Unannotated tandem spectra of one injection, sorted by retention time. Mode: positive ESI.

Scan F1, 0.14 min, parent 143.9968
strong (>30%): 84.9598 120.0235 122.0192
medium (5-30%): 102.9703 121.9662 97.0077 120.9807
weak (<5%): 102.0130 83.9299 120.9652 102.9482 119.9510 84.9378 125.9865 62.9294 103.9550 78.9973 125.9643 143.9966 60.9870

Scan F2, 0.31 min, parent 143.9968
strong (>30%): 84.9598 120.0235 122.0192
medium (5-30%): 102.9703 97.0076 121.9664 120.9654
weak (<5%): 102.0134 102.9487 120.9813 78.9973 83.9301 121.0269 125.9642 56.9655 84.9380 143.9974 125.9862

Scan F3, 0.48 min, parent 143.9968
strong (>30%): 84.9598 120.0235 122.0192
medium (5-30%): 102.9702 97.0076 121.9661
weak (<5%): 120.9808 102.0130 102.9481 84.9377 56.9651 60.9869 143.9960 78.9971 120.9650 62.9293 83.9297

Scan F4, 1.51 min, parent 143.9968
strong (>30%): 84.9598 120.0236 122.0191
medium (5-30%): 102.9702 121.9662 97.0077
weak (<5%): 102.0130 120.9811 78.9972 60.9869 56.9653 125.9859 62.9293 84.9377

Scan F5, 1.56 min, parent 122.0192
strong (>30%): 122.0191
medium (5-30%): 84.9597 97.0078 100.0243
weak (<5%): 102.9703 62.9294 78.9971 82.0140 95.0489 99.0035 71.9520 116.9649 56.9652 120.0231

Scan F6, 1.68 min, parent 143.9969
strong (>30%): 84.9598 120.0235 122.0193
medium (5-30%): 102.9703 97.0076 121.9662 120.9809
weak (<5%): 102.0132 78.9973 56.9652 62.9295 102.9481 60.9870 103.9555 121.0279 60.9579

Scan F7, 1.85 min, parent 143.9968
strong (>30%): 84.9598 122.0193 120.0236
medium (5-30%): 102.9702 97.0076 121.9661 120.9806 102.0132
weak (<5%): 78.9972 104.0086 102.9482 121.0265 143.9973 62.9294 109.0816

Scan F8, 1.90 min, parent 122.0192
strong (>30%): 122.0192
medium (5-30%): 84.9597 97.0077 100.0245
weak (<5%): 62.9296 102.9711 79.0181 118.0354 116.9662 99.0038 78.9975 58.0165

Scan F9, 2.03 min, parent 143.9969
strong (>30%): 84.9598 122.0192 120.0236
medium (5-30%): 102.9703 121.9662 97.0077 120.9810 102.0132
weak (<5%): 78.9972 62.9295 103.9557 56.9654 121.0276 104.0086 71.9523 60.9869 60.9582

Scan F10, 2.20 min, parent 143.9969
strong (>30%): 84.9599 120.0237 122.0193
medium (5-30%): 121.9663 97.0076 102.9702 102.0132 78.9974
weak (<5%): 62.9296 120.9815 60.9582 104.0086 60.9869 120.9649 121.0274

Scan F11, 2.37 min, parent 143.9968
strong (>30%): 84.9598 120.0236 122.0192 121.9661
medium (5-30%): 97.0076 102.9703 102.0129 78.9972 62.9294 60.9581 103.9557
weak (<5%): 120.9809 121.0273 60.9869 115.1003 136.9787 104.0090 56.9653

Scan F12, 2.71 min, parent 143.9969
strong (>30%): 84.9598 120.0236 122.0192 121.9662
medium (5-30%): 97.0076 102.9702 102.0131 62.9295 60.9581 120.9808 78.9974
weak (<5%): 79.0182 121.0273 103.9557 60.9868 56.9651 104.0082

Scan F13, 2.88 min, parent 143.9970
strong (>30%): 120.0236 122.0193 84.9598 121.9662 97.0077
medium (5-30%): 102.9702 78.9973 102.0130 103.9557 60.9582 88.0232 62.9294
weak (<5%): 79.0182 121.0268 120.9809 60.9867 128.0276 56.9652 132.0314

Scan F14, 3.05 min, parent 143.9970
strong (>30%): 122.0192 120.0236 84.9598 121.9662 97.0078
medium (5-30%): 102.9703 103.9557 62.9295 102.0131 60.9581 78.9973 79.0180 88.0233
weak (<5%): 120.9807 56.9653 121.0273 104.0083 60.9868

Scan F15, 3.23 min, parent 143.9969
strong (>30%): 120.0236 122.0192 84.9598 121.9662
medium (5-30%): 97.0077 102.9703 62.9295 102.0131 60.9582 103.9557 78.9974 79.0181 60.9869
weak (<5%): 104.0086 120.9812 88.0234 120.9650 127.9717 138.8940

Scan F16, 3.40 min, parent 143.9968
strong (>30%): 122.0192 120.0235 84.9598 121.9661 97.0076
medium (5-30%): 79.0180 102.9702 60.9581 62.9294 102.0132 103.9556 88.0232 78.9973
weak (<5%): 60.9870 56.9652 121.0273 60.9609

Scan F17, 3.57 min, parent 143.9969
strong (>30%): 122.0192 121.9662 120.0236 84.9598 97.0076
medium (5-30%): 79.0180 62.9295 102.9702 88.0231 103.9558 78.9973 60.9581 102.0132
weak (<5%): 56.9653 120.9809 121.0271 70.0129 104.0084 60.9869 97.8559 130.8839 52.0170

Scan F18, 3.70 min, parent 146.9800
strong (>30%): 123.9645
medium (5-30%): 124.0153 64.9276 105.9539 122.0193
weak (<5%): 146.9802 101.8604 102.9893 64.9552

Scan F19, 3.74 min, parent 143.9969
strong (>30%): 122.0192 121.9661 120.0236 84.9598
medium (5-30%): 97.0076 79.0180 62.9294 60.9581 88.0233 103.9555 78.9973 102.9703 102.0130
weak (<5%): 70.0128 56.9652 121.0269 104.0084 60.9870 120.9649 132.8760

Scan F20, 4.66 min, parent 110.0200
strong (>30%): 87.0041
medium (5-30%): 77.9989 69.0451 96.0094
weak (<5%): 67.0546 81.0700 82.0654 75.0212

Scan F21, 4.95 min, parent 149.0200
strong (>30%): 149.0233
medium (5-30%): 121.0285
weak (<5%): 65.0389 107.9498

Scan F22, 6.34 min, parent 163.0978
strong (>30%): 163.0976 100.0244 113.9636
medium (5-30%): 105.0336 131.9743 72.9374 118.0352 140.9721 82.0140
weak (<5%): 161.0838 140.0300 102.0061 53.9643 70.9922 85.0149

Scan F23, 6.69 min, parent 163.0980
strong (>30%): 163.0979 113.9635
medium (5-30%): 100.0244 105.0336 131.9745 72.9375 140.9727 122.0711
weak (<5%): 90.9474 118.0348 100.9944 103.9619 57.0520

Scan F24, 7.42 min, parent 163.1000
strong (>30%): 163.0977 113.9637
medium (5-30%): 131.9746 72.9373 100.0244 105.0334
weak (<5%): 140.9722 90.9477 122.0715 88.0751 127.0390

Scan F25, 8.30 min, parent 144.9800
strong (>30%): 121.9661
medium (5-30%): 62.9295 103.9556
weak (<5%): 144.9821

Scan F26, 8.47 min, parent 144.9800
strong (>30%): 121.9662
medium (5-30%): 62.9295 103.9555
weak (<5%): 144.9822 120.9650

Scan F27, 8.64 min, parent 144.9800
strong (>30%): 121.9661
medium (5-30%): 62.9295 103.9555 144.9824

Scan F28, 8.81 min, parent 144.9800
strong (>30%): 121.9661
medium (5-30%): 62.9294 103.9556 144.9821

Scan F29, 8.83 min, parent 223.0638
strong (>30%): 155.9750 200.9718 141.9588 223.0632 198.8654

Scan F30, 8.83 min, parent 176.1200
strong (>30%): 176.1182
medium (5-30%): 134.0714 136.0872 135.0916 135.0444 153.9369 148.0859 136.0996 135.0543 133.0762 161.0953 137.0946 136.0765 149.0703
weak (<5%): 60.0707 57.9422

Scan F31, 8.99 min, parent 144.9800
strong (>30%): 121.9662
medium (5-30%): 62.9295 103.9555
weak (<5%): 144.9819 120.9649

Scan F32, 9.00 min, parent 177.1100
strong (>30%): 177.1139
medium (5-30%): 136.0875 135.0922 153.9373 119.0494 70.9423 137.0947 149.0826 111.9683 150.1027 135.0676 136.0223 61.0135 104.1179
weak (<5%): 51.0075

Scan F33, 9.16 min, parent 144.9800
strong (>30%): 121.9662
medium (5-30%): 62.9295 103.9556
weak (<5%): 144.9822 120.9651 80.9397

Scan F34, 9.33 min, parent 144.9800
strong (>30%): 121.9662
medium (5-30%): 62.9295 103.9556
weak (<5%): 144.9820 120.9649

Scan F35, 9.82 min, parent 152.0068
strong (>30%): 88.0043 97.0096
medium (5-30%): 89.0020 115.9640 133.9747 138.9803 68.0498
weak (<5%): 78.9988 111.0204 81.9008

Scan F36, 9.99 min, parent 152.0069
strong (>30%): 88.0045 97.0096 115.9643
medium (5-30%): 111.0201 95.0858 133.9747 89.0019

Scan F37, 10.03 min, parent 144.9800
strong (>30%): 121.9662
medium (5-30%): 62.9295 103.9556
weak (<5%): 144.9824 120.9647

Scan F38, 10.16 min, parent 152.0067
strong (>30%): 88.0044 97.0095
medium (5-30%): 100.0137 115.9644 98.0073 111.0200 78.9989 138.9799 78.8989 57.9147

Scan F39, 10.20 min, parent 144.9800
strong (>30%): 121.9662
medium (5-30%): 62.9295 103.9557 144.9818
weak (<5%): 122.9699 120.9649 80.9399

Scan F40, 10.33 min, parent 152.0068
strong (>30%): 88.0044 97.0095
medium (5-30%): 115.9641 133.9743 68.0497 70.9584

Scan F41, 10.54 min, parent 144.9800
strong (>30%): 121.9661
medium (5-30%): 62.9296 103.9556
weak (<5%): 144.9817 120.9643 100.9194

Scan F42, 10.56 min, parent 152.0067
strong (>30%): 88.0043 97.0097
medium (5-30%): 115.9638 100.0134 89.0021 135.0547 111.0554 98.0068 114.0654 56.0465 133.9750

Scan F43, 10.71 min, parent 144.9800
strong (>30%): 121.9661
medium (5-30%): 62.9294 103.9556 144.9821

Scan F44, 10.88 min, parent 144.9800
strong (>30%): 121.9661
medium (5-30%): 62.9294 103.9556
weak (<5%): 144.9821 120.9653 67.9962 52.9542

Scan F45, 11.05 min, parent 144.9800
strong (>30%): 121.9661
medium (5-30%): 62.9295 103.9554 144.9828

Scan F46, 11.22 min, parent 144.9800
strong (>30%): 121.9661
medium (5-30%): 62.9294 103.9554
weak (<5%): 144.9820 82.0818

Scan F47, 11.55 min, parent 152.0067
strong (>30%): 88.0043 97.0098
medium (5-30%): 115.9641 111.0205 99.8594 62.9141

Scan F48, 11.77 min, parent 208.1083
strong (>30%): 149.0709 166.0972 208.1062 190.0974 150.0659 117.9596 167.0934
medium (5-30%): 149.1072 165.1132 148.0865 149.0600 124.0868 115.9642 125.0824 167.0808 135.9706 125.0714 108.0446 166.1092 84.0448 192.0772 191.0814 107.0607 121.0765 83.0608 150.0757
weak (<5%): 150.1031 180.1136

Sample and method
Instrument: Q Exactive
Run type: blank
Method: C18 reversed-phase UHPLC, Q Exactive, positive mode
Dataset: SEED - Rat Cecum
Tags: SEED, CMI, rat, cecum
